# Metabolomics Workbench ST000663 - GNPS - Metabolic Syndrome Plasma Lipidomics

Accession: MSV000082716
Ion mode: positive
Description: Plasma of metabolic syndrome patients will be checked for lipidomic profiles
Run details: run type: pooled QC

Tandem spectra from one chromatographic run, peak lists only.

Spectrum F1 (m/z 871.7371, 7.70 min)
strong (>30%): 813.6760
medium (5-30%): 184.0729 871.7279

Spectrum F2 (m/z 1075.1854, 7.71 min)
strong (>30%): 355.0693 356.0698 357.0675 371.1005 372.1012 373.0987 429.0877 430.0883 431.0851 445.1185 446.1193 447.1166 1040.2638
medium (5-30%): 281.0507

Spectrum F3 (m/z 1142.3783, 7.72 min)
strong (>30%): 1107.3071 1142.3651
medium (5-30%): 88.1136 833.1566
weak (<5%): 281.0452 355.0699 371.1024 429.0898 589.1686 663.1964 737.2100 832.6661 885.2535 1078.2651

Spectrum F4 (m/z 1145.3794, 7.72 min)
strong (>30%): 1110.2990 1145.3677
medium (5-30%): 88.1129
weak (<5%): 1112.1871

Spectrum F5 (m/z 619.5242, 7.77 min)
strong (>30%): 619.5198
medium (5-30%): 297.1429 563.4435 601.5266
weak (<5%): 81.0701 269.1651

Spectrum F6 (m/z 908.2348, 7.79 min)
strong (>30%): 355.0698 371.1013 445.1194 908.2346
medium (5-30%): 281.0511 297.0819 341.0177 429.0882 519.1377
weak (<5%): 223.0630 266.9989 299.0625 359.0273 503.1043

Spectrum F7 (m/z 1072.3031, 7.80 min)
strong (>30%): 1072.3031
medium (5-30%): 355.0693 371.1007 429.0877 445.1180 503.1055 1037.2648
weak (<5%): 221.0843 281.0503 297.0809 341.0167 519.1375 577.1229 593.1548

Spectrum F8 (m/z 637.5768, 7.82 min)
strong (>30%): 602.5194
medium (5-30%): 337.2737 338.2770 339.2884 340.2918 620.5344
weak (<5%): 601.5160

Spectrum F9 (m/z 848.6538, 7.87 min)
strong (>30%): 355.0713 371.0986 848.6520
medium (5-30%): 184.0721 266.9956 281.0505 297.0823 299.0647 341.0157 429.0896 445.1133 445.1346 503.1194 790.6757

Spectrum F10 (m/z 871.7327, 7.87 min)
strong (>30%): 813.6810
medium (5-30%): 184.0730 811.6582 871.7300

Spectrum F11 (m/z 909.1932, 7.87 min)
strong (>30%): 341.0177 355.0692 356.0698 371.1008 372.1021 429.0869 430.0887 445.1182 446.1194
medium (5-30%): 223.0629 281.0508 282.0508 297.0820 342.0180

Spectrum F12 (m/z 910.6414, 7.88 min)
strong (>30%): 281.0510 341.0172 355.0689 356.0697 357.0672 371.1001 372.1012 373.0994 429.0875 431.0851 445.1181 446.1181 447.1162
medium (5-30%): 430.0882

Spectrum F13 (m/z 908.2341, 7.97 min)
strong (>30%): 908.2350
medium (5-30%): 281.0505 341.0172 355.0682 371.0997 429.0881 445.1189
weak (<5%): 223.0632 266.9983 297.0821 299.0622 359.0257 503.1071 519.1355

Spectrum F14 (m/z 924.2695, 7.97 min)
strong (>30%): 924.2621
medium (5-30%): 341.0137 355.0672 371.1003 429.0848 445.1211 519.1318 889.2285
weak (<5%): 266.9965 281.0545 297.0877 359.0269 503.1176 593.1578

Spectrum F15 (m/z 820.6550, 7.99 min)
strong (>30%): 820.6510
medium (5-30%): 184.0734 618.6217 791.1134
weak (<5%): 185.0788 521.3815 547.3987 577.4908 577.5142 600.6039 761.5242 762.5800 802.6591 818.0120

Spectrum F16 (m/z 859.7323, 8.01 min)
strong (>30%): 801.6826
medium (5-30%): 184.0729 859.7257

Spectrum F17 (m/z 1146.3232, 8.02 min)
strong (>30%): 355.0686 371.0999 429.0867 445.1180 503.1053 1111.2823 1146.3181
medium (5-30%): 221.0844 281.0506 297.0824 341.0172 519.1373 577.1241 1095.2535

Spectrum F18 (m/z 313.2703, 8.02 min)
strong (>30%): 57.0747 71.0876 91.0577 149.0245
medium (5-30%): 205.0838

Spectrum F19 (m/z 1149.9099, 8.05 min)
strong (>30%): 355.0690 356.0701 357.0675 371.1004 372.1012 373.0988 429.0872 430.0886 431.0865 445.1186 446.1197 447.1172 1114.2828 1115.2815

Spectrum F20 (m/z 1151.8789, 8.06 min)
strong (>30%): 355.0694 356.0701 357.0676 358.0679 371.1012 372.1016 373.0986 430.0878 431.0862 432.0858 447.1172 1116.2800
medium (5-30%): 374.0984 429.0880

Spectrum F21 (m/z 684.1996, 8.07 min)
strong (>30%): 429.0883 684.2006
medium (5-30%): 221.0831 341.0172 355.0695
weak (<5%): 147.0648 207.0314 225.0421 266.9985 281.0515 324.9881 359.0268 400.9840 489.0570

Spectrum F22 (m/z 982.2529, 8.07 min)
strong (>30%): 982.2534
medium (5-30%): 341.0159 355.0694 371.1005 429.0880 445.1191
weak (<5%): 223.0639 267.0002 281.0517 297.0826 299.0581 359.0222 503.1058 519.1360

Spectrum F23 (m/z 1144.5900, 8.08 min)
strong (>30%): 281.0535 355.0682 371.0998 429.0872 503.1070 833.6504 1037.2688 1109.3124
medium (5-30%): 221.0810 299.0607 445.1177 577.1227 834.1705 1053.2756

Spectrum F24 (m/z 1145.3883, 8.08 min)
strong (>30%): 281.0513 355.0684 371.1029 429.0872 445.1150 1038.2512 1038.2780 1110.3015 1111.2738
medium (5-30%): 356.0745 430.0882 503.0943 503.1143 1111.3157

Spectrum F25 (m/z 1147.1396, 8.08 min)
strong (>30%): 281.0512 355.0695 356.0707 371.1007 372.1023 429.0885 430.0902 445.1201 446.1213 1112.2866
medium (5-30%): 341.0183 503.1073 504.1083 519.1381

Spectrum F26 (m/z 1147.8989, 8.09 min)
strong (>30%): 341.0168 355.0687 356.0700 371.1003 372.1011 429.0875 430.0887 445.1184 446.1195 1112.2853 1113.2841
medium (5-30%): 281.0504 342.0170 503.1055

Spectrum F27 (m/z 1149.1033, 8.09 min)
strong (>30%): 355.0695 356.0701 357.0673 371.1003 372.1017 373.0989 429.0879 430.0893 431.0870 445.1182 446.1193 447.1165 1114.2839
medium (5-30%): 341.0175

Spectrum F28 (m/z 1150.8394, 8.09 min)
strong (>30%): 355.0686 356.0690 357.0669 371.1004 372.1004 373.0981 429.0845 430.0880 431.0856 446.1184 447.1170 1115.2848
medium (5-30%): 341.0156 445.1186

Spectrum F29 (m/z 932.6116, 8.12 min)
strong (>30%): 219.1735 255.1374 820.4860 876.5461 932.6094
medium (5-30%): 199.0747 311.1990 429.0918 503.1024 658.3784 714.4464 764.4186
weak (<5%): 367.2618

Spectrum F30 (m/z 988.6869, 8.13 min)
strong (>30%): 219.1735 255.1368 311.1992 876.5465 932.6110
medium (5-30%): 199.0740 367.2591 423.3278 764.4218 820.4835

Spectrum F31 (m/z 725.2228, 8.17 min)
strong (>30%): 59.0629 725.2263
medium (5-30%): 300.0730 577.5311

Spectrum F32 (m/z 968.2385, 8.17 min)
strong (>30%): 355.0696 371.1034 429.0827 891.2258 968.2424
medium (5-30%): 341.0190 356.0696 357.0692 430.0887 431.0925 445.1199 447.1211 503.1062 880.6992

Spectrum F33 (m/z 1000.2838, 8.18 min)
strong (>30%): 1000.2780
medium (5-30%): 355.0704 371.1022 429.0873 445.1164
weak (<5%): 297.0756 356.0731 372.1042 373.1038 431.0893 446.1215 503.1104 519.1382 965.2698

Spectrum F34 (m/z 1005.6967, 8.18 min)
strong (>30%): 311.1985 932.6138 1005.7091
medium (5-30%): 219.1749 255.1367 306.2776 367.2600 423.3141 764.4148 820.4536 820.4865 876.5218 876.5403 988.7682

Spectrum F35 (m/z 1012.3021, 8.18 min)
strong (>30%): 1012.2957
medium (5-30%): 355.0677 371.1008 429.0824 445.1138 503.1088 963.2401
weak (<5%): 237.0811 266.9934 281.0501 341.0170 415.0490 593.1443 651.1570

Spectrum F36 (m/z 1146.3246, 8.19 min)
strong (>30%): 1146.3207
medium (5-30%): 355.0690 371.0997 429.0871 445.1183 1111.2821
weak (<5%): 221.0824 281.0484 341.0165 415.0356 503.1066 519.1370 577.1222 593.1541

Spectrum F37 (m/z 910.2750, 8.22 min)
strong (>30%): 355.0704 356.0684 357.0685 371.1044 372.0987 373.1005 429.0885 431.0914 446.1179
medium (5-30%): 184.0750 281.0541 415.0258 521.1334 851.6854

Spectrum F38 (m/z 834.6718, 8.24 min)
strong (>30%): 834.6696
medium (5-30%): 632.6275 805.1368
weak (<5%): 184.0750 264.2669 341.0209 355.0685 361.2673 371.1006 474.3654 518.8666 614.6216 693.6227 794.5566

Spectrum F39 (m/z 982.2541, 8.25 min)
strong (>30%): 355.0697 371.1006 429.0878 445.1191 982.2495
medium (5-30%): 266.9992 281.0512 297.0822 299.0611 341.0178 503.1066 519.1375
weak (<5%): 223.0632 359.0280

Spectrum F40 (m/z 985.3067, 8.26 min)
strong (>30%): 355.0693 356.0703 357.0675 371.1006 372.1017 373.0986 374.0988 429.0874 430.0883 431.0860 445.1190 446.1195 447.1176 448.1172

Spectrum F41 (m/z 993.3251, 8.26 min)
strong (>30%): 993.3212
medium (5-30%): 355.0677 356.0675 503.1078 504.1082
weak (<5%): 159.1176 221.0863 281.0512 282.0486 429.0922 430.0865 577.1140 578.1304 800.1708

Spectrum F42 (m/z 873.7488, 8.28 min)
strong (>30%): 815.6983
medium (5-30%): 184.0732 873.7529
weak (<5%): 786.5894

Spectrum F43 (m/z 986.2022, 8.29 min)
strong (>30%): 355.0686 356.0704 357.0674 371.1006 372.1007 373.0987 374.0986 431.0850 445.1187 446.1193 447.1169 448.1154
medium (5-30%): 358.0677 430.0876

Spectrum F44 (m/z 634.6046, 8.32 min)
strong (>30%): 250.2495 262.2519 616.6005
medium (5-30%): 236.2365 264.2683 598.5864 616.5735 617.4250
weak (<5%): 268.2756

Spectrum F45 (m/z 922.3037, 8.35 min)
strong (>30%): 355.0684 371.1013 429.0874 445.1182
medium (5-30%): 223.0626 266.9953 281.0521 297.0826 341.0151 429.1048 503.1059 519.1338
weak (<5%): 299.0664 359.0342

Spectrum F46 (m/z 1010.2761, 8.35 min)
strong (>30%): 1010.2855
weak (<5%): 184.0717 355.0764 429.0788 878.7136 949.6597

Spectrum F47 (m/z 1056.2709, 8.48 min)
strong (>30%): 1056.2720
medium (5-30%): 355.0700 371.0999 429.0890 445.1193
weak (<5%): 266.9992 281.0502 341.0170 359.0256 503.1053 519.1359

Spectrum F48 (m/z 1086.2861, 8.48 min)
strong (>30%): 355.0705 371.1009 429.0886 445.1184 503.1079 1037.2673
medium (5-30%): 237.0796 281.0515 341.0191 415.0358 519.1389 577.1221 1021.2311 1051.2847

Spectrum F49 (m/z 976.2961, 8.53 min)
strong (>30%): 355.0738 959.2831 976.3024
medium (5-30%): 281.0535 353.2407 356.1019 503.1197 645.5819
weak (<5%): 916.6359

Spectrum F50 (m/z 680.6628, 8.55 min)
strong (>30%): 607.3887 663.4489
medium (5-30%): 381.3017 383.3148 407.3111 495.2628 551.3235 575.4973 680.6675
weak (<5%): 369.3528 439.2000

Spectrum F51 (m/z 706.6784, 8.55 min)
strong (>30%): 706.6782
medium (5-30%): 59.0634 184.0762 409.3257 495.2564 647.5402 647.5581 671.5534
weak (<5%): 59.0809 435.3635

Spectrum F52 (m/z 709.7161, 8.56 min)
strong (>30%): 88.1131 709.7149
medium (5-30%): 604.5916 619.5070 622.6199
weak (<5%): 630.6112

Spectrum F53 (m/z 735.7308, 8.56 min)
strong (>30%): 88.1137 735.7294
medium (5-30%): 339.2807 630.6106 648.6264 660.7676
weak (<5%): 282.2789 419.3005 563.4420 600.6073 630.6307 717.5342 718.5269 718.5534

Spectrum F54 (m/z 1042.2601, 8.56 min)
strong (>30%): 965.2499 1042.2518
medium (5-30%): 281.0512 341.0133 355.0698 356.0632 357.0701 371.0986 429.0853 430.0915 431.0858 445.1176 503.1044 505.1049

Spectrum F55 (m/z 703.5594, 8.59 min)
strong (>30%): 703.5562
medium (5-30%): 223.0678 281.0490 335.2164 355.0688 356.0704 371.1003 372.1053 429.0845 430.0936 445.1171 446.1229 668.1785 686.1874

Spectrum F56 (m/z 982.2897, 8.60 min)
strong (>30%): 355.0685 371.0998 429.0865 445.1253 519.1302
medium (5-30%): 223.0628 267.0000 281.0472 297.0840 341.0180 489.0595 503.0970 880.7294 952.6374

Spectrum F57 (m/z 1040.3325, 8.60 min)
strong (>30%): 1040.3177
medium (5-30%): 281.0477 341.0107 355.0721 371.1006 429.0929 445.1164 503.1031 963.2414
weak (<5%): 221.0835 353.1105 631.6348 897.0323 963.2717

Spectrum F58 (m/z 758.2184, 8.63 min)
strong (>30%): 281.0513 758.2191
medium (5-30%): 221.0843 299.0620 341.0180 355.0699 415.0360 429.0880 503.1067
weak (<5%): 147.0655 149.0447 207.0318 326.9657 359.0277

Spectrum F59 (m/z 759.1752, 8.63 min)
strong (>30%): 281.0510 282.0516 341.0175 342.0175 355.0697 415.0365 416.0360 429.0877 430.0884 503.1061 504.1068
medium (5-30%): 221.0844 299.0616 356.0699

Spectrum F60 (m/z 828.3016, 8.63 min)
strong (>30%): 88.1135 809.7059 828.3015
medium (5-30%): 184.0701 281.0526 647.6547
weak (<5%): 264.2640 282.0576 300.0589

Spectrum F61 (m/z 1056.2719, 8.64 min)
strong (>30%): 355.0699 371.1011 445.1192 1056.2700
medium (5-30%): 281.0509 341.0179 429.0877 503.1058 519.1369
weak (<5%): 223.0634 266.9991 297.0814 299.0610 359.0276

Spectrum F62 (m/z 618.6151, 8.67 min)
strong (>30%): 618.6117
medium (5-30%): 264.2661 278.2828 296.2977
weak (<5%): 88.1124 252.2668 600.5891

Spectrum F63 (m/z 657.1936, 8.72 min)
strong (>30%): 411.3475 439.3770
medium (5-30%): 207.0305 223.0614 266.9982 281.0506 297.0822 299.0651 355.0704 356.0761 371.0982 429.0961 430.0885 467.4109

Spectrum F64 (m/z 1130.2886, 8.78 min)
strong (>30%): 1130.2911
medium (5-30%): 355.0697 371.1014 429.0880 445.1193
weak (<5%): 266.9990 281.0504 297.0823 299.0621 341.0179 359.0283 415.0364 503.1072 519.1386

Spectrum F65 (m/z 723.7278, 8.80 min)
strong (>30%): 369.3522 370.3582 706.5059 723.7331
medium (5-30%): 88.1141 243.2094 618.6138 636.5385 670.5439 688.5872
weak (<5%): 664.5286 706.5760

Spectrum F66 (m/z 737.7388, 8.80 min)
strong (>30%): 579.5309 720.5234 720.5793 737.7427
medium (5-30%): 59.0626 88.1133 102.1319 178.9983 195.0029 449.2877 450.2904 684.5822 727.5826 735.2106

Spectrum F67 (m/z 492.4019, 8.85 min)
strong (>30%): 102.1288 475.3007 492.4077
medium (5-30%): 307.1173 363.1702 419.2532

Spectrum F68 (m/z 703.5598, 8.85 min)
strong (>30%): 355.0715 356.0683 371.1055 372.1043 446.1190 703.5582
medium (5-30%): 223.0654 281.0517 341.0155 342.0176 429.0886 430.0902 445.1166 686.2114

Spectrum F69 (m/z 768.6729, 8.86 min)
strong (>30%): 467.3724 495.3978 579.5319 768.6670
medium (5-30%): 88.1127 708.5618 727.4765
weak (<5%): 282.2817

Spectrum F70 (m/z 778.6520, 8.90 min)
strong (>30%): 281.0513 355.0685 356.0713 357.0658 447.1087 491.3279 743.6158 778.6553
medium (5-30%): 225.0447 343.0154 371.1060 373.0961 431.0851 743.1760

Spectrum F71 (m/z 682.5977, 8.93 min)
strong (>30%): 385.3492 409.3301 577.5074 682.5911
medium (5-30%): 253.2883 264.2698 383.3129 411.3560 665.4549
weak (<5%): 409.3482 665.4240

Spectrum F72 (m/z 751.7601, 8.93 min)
strong (>30%): 751.7603
medium (5-30%): 88.1123 102.1304
weak (<5%): 102.1222 632.6357

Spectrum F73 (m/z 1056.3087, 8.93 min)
strong (>30%): 281.0513 341.0122 355.0688 371.1028 429.0880 445.1215
medium (5-30%): 149.0452 223.0640 297.0808 299.0691 357.0786 503.0899 503.1079 519.1403

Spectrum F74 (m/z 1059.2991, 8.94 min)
strong (>30%): 355.0706 357.0689 371.0872 372.1007 373.1035 446.1150 447.1197 448.1102
medium (5-30%): 282.0505 283.0540 374.0983 505.0767 596.1582 603.5345

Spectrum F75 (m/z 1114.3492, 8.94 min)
strong (>30%): 1114.3529
medium (5-30%): 281.0509 297.0881 355.0660 356.0692 371.1006 429.0861 429.1177 430.1035 445.1087 503.1105 1037.2520 1037.2946 1097.3516

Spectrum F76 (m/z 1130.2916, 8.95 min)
strong (>30%): 371.1010 1130.2882
medium (5-30%): 281.0510 341.0178 355.0698 429.0881 445.1195 503.1056 519.1376
weak (<5%): 266.9988 297.0820 299.0613 359.0286 415.0341

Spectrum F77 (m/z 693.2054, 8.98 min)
strong (>30%): 223.0626 281.0533 341.0178 355.0672 371.0970
medium (5-30%): 207.0327 267.0042 281.0380 285.0029 297.0810 299.0611 429.0879 445.1191 693.2079

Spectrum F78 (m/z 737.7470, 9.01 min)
strong (>30%): 720.5181 737.7468
medium (5-30%): 88.1137 450.2906 579.5394 614.6193 632.6311 650.6453 702.5754 720.5795
weak (<5%): 264.2686 432.2837 448.2759

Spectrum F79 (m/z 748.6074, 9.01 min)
strong (>30%): 748.6060
medium (5-30%): 341.0905 432.3578
weak (<5%): 184.0685 450.3550 450.3775 688.6018 730.5701

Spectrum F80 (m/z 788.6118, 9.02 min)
strong (>30%): 788.6066
medium (5-30%): 184.0730
weak (<5%): 184.1825 185.0748

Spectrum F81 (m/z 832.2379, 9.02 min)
strong (>30%): 355.0688 832.2346
medium (5-30%): 221.0837 281.0505 341.0169 415.0338 429.0869 503.1053
weak (<5%): 266.9982 299.0602 400.9829 577.1218 815.2106

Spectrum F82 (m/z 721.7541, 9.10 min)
strong (>30%): 88.1142 370.3528 580.5332
medium (5-30%): 184.0733 369.3466 370.3854 451.2136 580.5057 686.6109 721.7526

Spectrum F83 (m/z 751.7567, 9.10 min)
strong (>30%): 88.1125 751.7535
medium (5-30%): 185.0762 383.2199 634.6304 646.6383 664.6760 710.3599 710.3862 734.5543
weak (<5%): 344.1616

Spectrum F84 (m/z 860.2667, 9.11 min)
strong (>30%): 184.0723 860.2618
medium (5-30%): 185.0790 543.4620 561.4517

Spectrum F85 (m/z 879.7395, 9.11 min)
strong (>30%): 281.0526 355.0701 371.1003 429.0903 879.7510
medium (5-30%): 223.0651 297.0776 342.0180 356.0797 359.0295 372.0967 415.0294 445.1214 844.7046

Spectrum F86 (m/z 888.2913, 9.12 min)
strong (>30%): 591.4843 853.7177 870.7105 888.2956
medium (5-30%): 184.0705 590.4875

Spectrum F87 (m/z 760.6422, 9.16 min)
strong (>30%): 184.0732
medium (5-30%): 281.0511 283.0518 341.0183 355.0697 371.1005 417.0350 429.0928 431.0838 463.3771 504.1061 505.1062 573.4871 601.5183

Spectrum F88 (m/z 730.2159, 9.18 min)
strong (>30%): 223.0628 281.0508 341.0170 355.0689 371.1012 429.0859 730.2185
medium (5-30%): 207.0326 225.0432 266.9995 297.0832 299.0609 445.1167 503.1052

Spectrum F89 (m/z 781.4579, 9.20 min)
strong (>30%): 781.4572
medium (5-30%): 407.4271
weak (<5%): 184.0727 283.0434 340.0086 356.0703 358.0692 389.4113 432.0872 506.1163 577.5320 745.6087 746.2094 746.6347

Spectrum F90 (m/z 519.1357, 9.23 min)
strong (>30%): 281.0471 503.1086 519.1398
medium (5-30%): 415.0324 459.0623

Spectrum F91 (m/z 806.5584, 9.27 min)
strong (>30%): 806.5658
medium (5-30%): 184.0722 547.4733 575.4984 575.5266 603.5309 747.4895 771.4222
weak (<5%): 88.1136 721.4778 743.4609 771.6497
